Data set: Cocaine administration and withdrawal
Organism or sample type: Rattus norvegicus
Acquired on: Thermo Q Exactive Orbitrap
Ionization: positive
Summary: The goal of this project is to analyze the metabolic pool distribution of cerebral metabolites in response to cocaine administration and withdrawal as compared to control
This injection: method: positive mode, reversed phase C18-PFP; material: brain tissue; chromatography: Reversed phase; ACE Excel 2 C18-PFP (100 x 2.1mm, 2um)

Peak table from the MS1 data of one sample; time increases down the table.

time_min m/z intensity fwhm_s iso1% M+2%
1.37 101.2 4.2e4 7 - -
1.37 466.3 3.3e4 2 27 -
1.37 256.2 2.6e4 3 - -
1.37 89.3 2.6e4 6 - -
1.38 258.1 4.8e4 2 - -
1.38 226.2 4.4e4 2 - -
1.38 311.1 4.3e4 2 32 -
1.38 365.0 3.8e4 2 - -
1.38 369.8 2.9e4 2 - -
1.38 364.0 8.5e4 5 - -
1.38 198.1 5.9e4 5 - -
1.38 218.1 3.7e4 3 - -
1.39 221.2 3.9e4 2 - -
1.39 357.1 3.4e4 3 36 -
1.39 485.7 2.8e4 2 - -
1.40 230.2 2.9e4 2 - -
1.40 208.1 4.6e4 2 - -
1.40 209.9 3.7e4 3 - -
1.41 175.1 9.9e4 2 - -
1.41 259.1 7.5e4 2 - -
1.41 339.2 4.7e4 2 16 -
1.41 331.0 3.5e4 3 - -
1.41 219.2 3.4e4 2 - -
1.41 194.2 2.9e4 8 - -
1.41 201.1 2.7e4 14 - -
1.42 346.0 8.2e4 4 26 -
1.42 423.9 5.2e4 2 - -
1.42 176.2 4.1e4 3 - -
1.42 468.5 9.6e4 4 - -
1.42 275.3 5.5e4 2 - -
1.42 205.1 4.4e4 7 - -
1.43 476.7 7.7e4 3 - -
1.43 469.0 6.6e4 3 - -
1.43 468.2 6.5e4 2 - -
1.43 265.9 5.1e4 2 - -
1.43 461.6 3.3e4 3 - -
1.44 223.9 8.9e4 3 - -
1.44 193.0 6.8e4 3 - -
1.44 249.1 3.3e4 3 - -
1.44 173.0 3.0e4 7 - -
